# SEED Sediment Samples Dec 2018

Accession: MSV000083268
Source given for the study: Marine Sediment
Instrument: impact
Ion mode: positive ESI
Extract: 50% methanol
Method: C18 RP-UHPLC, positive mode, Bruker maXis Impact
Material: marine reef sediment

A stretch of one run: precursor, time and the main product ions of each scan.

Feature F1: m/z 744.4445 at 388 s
89.0590[12]
128.9540[6]
133.0884[7]
137.1341[13]
160.0385[7]
166.0480[4]
200.9525[5]
216.9303[5]
284.1644[14]
302.1753[5]
307.2617[19]
349.1802[4]
448.2268[11]
449.2080[13]
569.3137[6]
700.0777[17]
700.4164[9]
700.7512[7]
701.0837[11]
715.4359[7]
729.7543[4]
742.0927[4]
742.3922[5]
744.4391[100]

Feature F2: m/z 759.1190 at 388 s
89.0596[4]
140.0681[7]
151.0977[4]
158.9650[5]
189.1625[3]
226.9525[7]
307.2626[9]
308.2634[5]
569.3132[4]
701.3929[10]
702.4149[6]
714.7635[5]
715.0801[8]
715.4163[9]
755.7814[4]
756.7825[3]
757.1039[6]
757.4579[7]
759.1140[100]

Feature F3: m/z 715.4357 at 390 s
89.0587[2]
133.0849[3]
137.1317[1]
147.1189[1]
166.0909[1]
177.1112[1]
307.2632[6]
308.2650[3]
581.3090[1]
646.0470[1]
647.0671[1]
659.3865[1]
690.0681[2]
690.4178[2]
690.7486[1]
691.0853[1]
712.4281[2]
712.7520[1]
713.4230[1]
715.4338[100]

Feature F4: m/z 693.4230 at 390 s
89.0613[3]
133.0865[2]
137.1310[1]
145.0866[1]
177.1114[3]
307.2623[9]
308.2704[1]
542.2849[1]
613.3361[1]
627.3829[1]
646.0493[4]
646.3840[2]
646.7043[1]
675.3936[1]
675.7311[3]
690.0738[9]
690.4105[17]
690.7428[7]
690.9144[2]
691.0770[4]
691.4142[1]
693.4196[100]

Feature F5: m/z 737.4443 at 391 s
87.0431[1]
89.0595[2]
95.0838[1]
133.0846[3]
177.1111[1]
245.2252[1]
307.2605[10]
308.2646[2]
525.2800[1]
671.4017[1]
671.9059[1]
690.0696[1]
690.4013[1]
719.4207[1]
719.7532[1]
734.1010[2]
734.4322[6]
734.7653[3]
734.9431[1]
735.0966[1]
735.4348[1]
735.9346[1]
737.4429[100]

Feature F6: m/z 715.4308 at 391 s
89.0587[2]
95.0862[1]
109.0994[1]
133.0848[4]
177.1113[2]
263.2370[1]
307.2618[10]
308.2632[3]
481.2592[1]
525.2836[1]
581.3139[1]
646.0450[1]
646.3752[1]
649.3937[1]
675.7296[1]
690.0710[2]
690.4055[2]
690.7374[2]
712.4225[2]
712.9317[1]
713.4128[1]
715.4291[100]

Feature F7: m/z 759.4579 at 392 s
89.0592[2]
133.0846[4]
177.1106[1]
307.2608[10]
308.2661[2]
693.4158[1]
693.9208[1]
734.4289[1]
756.4499[2]
756.9525[1]
757.4514[1]
759.4554[100]

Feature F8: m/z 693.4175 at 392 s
89.0589[3]
95.0861[1]
133.0845[5]
145.0849[1]
177.1107[2]
245.2281[1]
263.2351[1]
307.2614[13]
308.2650[3]
481.2578[1]
525.2872[1]
627.3773[1]
646.0454[3]
646.3772[2]
646.7135[2]
647.0394[1]
675.3909[2]
675.7291[2]
676.0631[2]
690.0701[11]
690.4056[23]
690.7397[11]
690.9125[1]
691.0745[5]
691.4100[3]
691.7426[1]
693.4165[100]

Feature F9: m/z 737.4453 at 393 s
89.0589[2]
109.0991[1]
133.0843[3]
145.0845[1]
177.1106[2]
307.2613[13]
308.2639[3]
671.4031[1]
671.9006[1]
690.0689[1]
690.4056[1]
734.0958[2]
734.4338[4]
734.7686[2]
734.9357[2]
735.0975[1]
735.4336[1]
737.4427[100]

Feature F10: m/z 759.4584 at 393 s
89.0589[2]
133.0850[4]
177.1106[2]
307.2614[12]
308.2653[3]
309.2700[1]
693.4184[2]
693.9164[1]
756.4462[2]
756.9490[2]
757.4509[1]
759.4562[100]

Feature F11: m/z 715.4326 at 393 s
87.0427[1]
89.0589[2]
95.0845[1]
133.0849[4]
134.0883[1]
177.1113[2]
307.2613[13]
308.2653[3]
309.2671[1]
646.0433[1]
649.3911[1]
649.8890[1]
690.0713[2]
690.4028[2]
690.7393[1]
691.0751[1]
712.4211[2]
712.9227[2]
713.4238[1]
715.4302[100]

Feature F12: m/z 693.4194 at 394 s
89.0596[3]
95.0851[1]
109.1002[1]
123.1153[1]
133.0849[5]
137.1289[1]
149.1308[1]
177.1107[2]
263.2408[1]
307.2613[16]
308.2651[3]
309.2701[1]
627.3743[1]
627.8774[1]
646.0447[3]
646.3819[2]
646.7101[1]
675.3994[2]
675.7280[2]
676.0616[1]
690.0716[16]
690.4066[31]
690.7395[15]
690.9070[1]
691.0751[9]
691.4067[4]
693.4169[100]

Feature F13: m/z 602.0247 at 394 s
81.0709[1]
89.0589[3]
95.0847[2]
109.1003[1]
133.0860[4]
151.0936[1]
177.1109[2]
284.1967[2]
306.2080[2]
307.2634[14]
308.2664[3]
328.2275[2]
349.1800[1]
437.2531[1]
449.2314[1]
481.2595[2]
525.2866[2]
557.9933[3]
558.3248[2]
558.6637[1]
569.3154[3]
600.0132[3]
600.3535[3]
602.0219[100]

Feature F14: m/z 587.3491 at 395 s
81.0712[1]
89.0609[4]
95.0863[2]
109.1001[2]
133.0847[7]
151.0963[2]
177.1133[4]
195.1210[2]
284.1941[3]
306.2120[2]
307.2651[14]
308.2667[3]
393.2085[2]
437.2420[1]
481.2650[2]
525.2871[3]
537.2900[2]
543.3257[3]
567.3342[2]
567.5785[2]
583.8545[2]
584.3619[2]
585.3383[6]
585.6776[3]
587.3465[100]

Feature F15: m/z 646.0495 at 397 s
89.0606[8]
133.0901[5]
177.1148[5]
213.1865[34]
307.2604[9]
308.2621[6]
371.1620[10]
602.0172[8]
602.3596[5]
602.6903[6]
632.0290[5]
642.7114[6]
643.0352[5]
643.3843[5]
644.0123[19]
644.3846[20]
646.0493[100]

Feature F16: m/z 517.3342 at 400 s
227.1954[11]
515.3007[7]
517.3350[100]

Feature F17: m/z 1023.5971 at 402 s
216.9263[5]
226.9543[5]
258.1851[5]
301.1897[6]
405.2208[5]
466.2471[8]
558.3709[12]
602.3544[12]
603.3630[6]
704.4142[6]
722.4328[7]
749.4063[5]
767.4180[4]
902.5477[12]
1023.5930[100]

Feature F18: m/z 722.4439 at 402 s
89.0588[1]
109.0998[1]
133.0870[1]
144.0744[1]
166.0903[1]
227.2017[1]
245.2280[1]
307.2616[9]
308.2635[2]
656.4097[1]
665.3831[1]
666.3950[1]
719.9327[1]
720.4175[1]
722.4427[100]

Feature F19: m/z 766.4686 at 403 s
89.0589[1]
133.0866[3]
144.0759[1]
177.1135[1]
226.9509[2]
307.2625[7]
308.2626[2]
700.4256[17]
700.9364[11]
701.4296[3]
701.9264[2]
763.9590[1]
764.4971[1]
766.4685[100]

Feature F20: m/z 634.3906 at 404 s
89.0592[1]
133.0851[1]
245.2275[1]
307.2629[6]
308.2676[1]
355.2136[1]
568.3528[1]
568.8527[1]
577.3384[1]
631.3793[1]
634.3900[100]

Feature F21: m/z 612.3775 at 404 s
89.0595[1]
133.0851[1]
307.2628[5]
308.2674[1]
555.3253[1]
609.3660[1]
609.8680[1]
612.3766[100]

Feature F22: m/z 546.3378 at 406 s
89.0588[1]
95.0841[1]
109.1008[1]
123.1176[1]
133.0864[2]
177.1108[1]
245.2258[1]
307.2638[7]
308.2651[2]
489.2860[1]
543.3294[1]
543.8293[1]
546.3367[100]

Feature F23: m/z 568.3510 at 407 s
89.0607[1]
109.1008[1]
133.0865[2]
177.1113[1]
177.1628[1]
307.2625[8]
308.2656[2]
502.3190[1]
511.3026[1]
511.7963[1]
565.3419[1]
566.3400[1]
568.3502[100]

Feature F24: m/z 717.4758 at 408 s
717.4762[100]

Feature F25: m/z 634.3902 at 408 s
133.0844[1]
307.2626[5]
308.2673[1]
568.3482[1]
568.8544[1]
630.4251[3]
631.4291[27]
632.4301[6]
634.3896[100]

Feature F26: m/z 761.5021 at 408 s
307.2621[1]
761.5030[100]

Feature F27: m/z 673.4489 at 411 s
133.0860[1]
227.2010[5]
228.2019[1]
671.4000[1]
673.4489[100]

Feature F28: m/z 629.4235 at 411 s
89.0600[1]
133.0846[1]
227.1999[10]
228.2020[2]
626.3797[1]
627.3687[1]
629.4205[100]

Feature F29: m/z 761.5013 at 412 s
695.4153[1]
695.9201[1]
696.4263[1]
759.4371[1]
759.4772[1]
761.5023[100]

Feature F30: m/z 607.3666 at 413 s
133.0837[1]
227.2004[10]
228.2040[1]
307.2626[1]
541.3251[3]
541.8314[1]
542.3315[1]
604.3584[1]
607.3660[100]

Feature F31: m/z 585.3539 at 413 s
133.0858[1]
227.2001[9]
228.2047[1]
519.3151[1]
519.8149[1]
582.3469[1]
585.3527[100]

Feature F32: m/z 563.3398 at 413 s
133.0850[1]
227.1998[9]
228.2043[2]
497.3014[1]
497.8030[1]
561.3943[1]
563.3398[100]

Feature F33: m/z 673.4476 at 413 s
497.3009[5]
497.8050[5]
519.3069[3]
519.8111[4]
541.3236[2]
563.3472[2]
563.8397[3]
585.8551[2]
607.3680[8]
607.8660[7]
608.3636[2]
613.3474[2]
673.4495[100]

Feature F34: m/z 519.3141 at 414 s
89.0602[1]
133.0849[1]
227.2002[16]
228.2045[3]
453.2747[1]
453.7762[1]
516.8036[1]
519.3137[100]

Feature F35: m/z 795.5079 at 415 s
227.2005[1]
795.5088[100]

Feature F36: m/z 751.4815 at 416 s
751.4827[100]
751.8489[2]
751.9440[1]

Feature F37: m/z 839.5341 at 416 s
227.2006[1]
839.5342[100]

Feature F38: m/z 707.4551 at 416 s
707.4567[100]
707.8112[2]
707.9040[1]

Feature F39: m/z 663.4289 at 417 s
463.2518[1]
663.4302[100]

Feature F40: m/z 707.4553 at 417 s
707.4557[100]
707.8111[1]
707.9032[1]
